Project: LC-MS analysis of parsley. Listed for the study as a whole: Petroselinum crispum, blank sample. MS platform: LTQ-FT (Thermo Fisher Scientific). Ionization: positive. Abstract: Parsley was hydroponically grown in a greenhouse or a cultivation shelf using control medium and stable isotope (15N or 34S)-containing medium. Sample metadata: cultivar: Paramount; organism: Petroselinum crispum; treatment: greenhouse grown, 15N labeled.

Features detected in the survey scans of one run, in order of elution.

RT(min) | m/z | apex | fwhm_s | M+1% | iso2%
15.58 | 183.0862 | 4.6e4 | 41 | - | -
15.68 | 581.6302 | 2.6e4 | 19 | - | -
15.71 | 230.9900 | 6.3e4 | 18 | 8 | -
15.84 | 183.0862 | 3.4e4 | 10 | - | -
15.95 | 210.0606 | 4.1e4 | 24 | - | -
16.04 | 183.0861 | 4.1e4 | 12 | - | -
16.08 | 581.6322 | 2.4e4 | 8 | - | -
16.24 | 183.0856 | 3.4e4 | 22 | 10 | -
16.66 | 183.0858 | 4.6e4 | 62 | - | -
16.76 | 183.0856 | 3.3e4 | 10 | - | -
17.17 | 183.0859 | 3.7e4 | 70 | 6 | -
17.38 | 183.0862 | 3.3e4 | 62 | - | -
18.45 | 183.0859 | 3.1e4 | 41 | - | -
18.68 | 183.0860 | 3.5e4 | 27 | - | -
19.29 | 183.0860 | 3.5e4 | 56 | 13 | -
19.81 | 183.0859 | 3.1e4 | 56 | 10 | -
20.37 | 522.2021 | 4.2e4 | 14 | 20 | -
20.43 | 183.0862 | 3.0e4 | 47 | 13 | -
20.54 | 316.1599 | 7.8e4 | 14 | 9 | -
20.54 | 481.2039 | 4.5e4 | 13 | 22 | -
20.54 | 337.0891 | 2.7e4 | 11 | - | -
20.61 | 356.1184 | 4.5e4 | 10 | - | -
20.64 | 649.1661 | 1.3e5 | 5 | 22 | -
20.64 | 607.2073 | 1.0e5 | 7 | 35 | -
20.64 | 575.1560 | 7.9e4 | 5 | - | -
20.64 | 917.2806 | 6.3e4 | 5 | - | -
20.64 | 624.2337 | 5.8e4 | 7 | - | -
20.64 | 931.2609 | 5.6e4 | 5 | - | -
20.64 | 155.5408 | 4.5e4 | 5 | - | -
20.64 | 353.0552 | 4.4e4 | 5 | - | -
20.64 | 449.1814 | 4.2e4 | 7 | - | -
20.64 | 581.6153 | 3.5e4 | 16 | - | -
20.64 | 621.1867 | 3.2e4 | 9 | 19 | -
20.64 | 650.0337 | 3.1e4 | 12 | - | -
20.64 | 526.2198 | 3.0e4 | 7 | - | -
20.64 | 613.9264 | 2.4e4 | 16 | - | -
20.64 | 620.1594 | 2.3e4 | 7 | - | -
20.67 | 310.0849 | 1.2e5 | 9 | 14 | 96
20.67 | 621.1563 | 1.0e5 | 5 | - | -
20.67 | 671.0948 | 1.0e5 | 7 | 23 | -
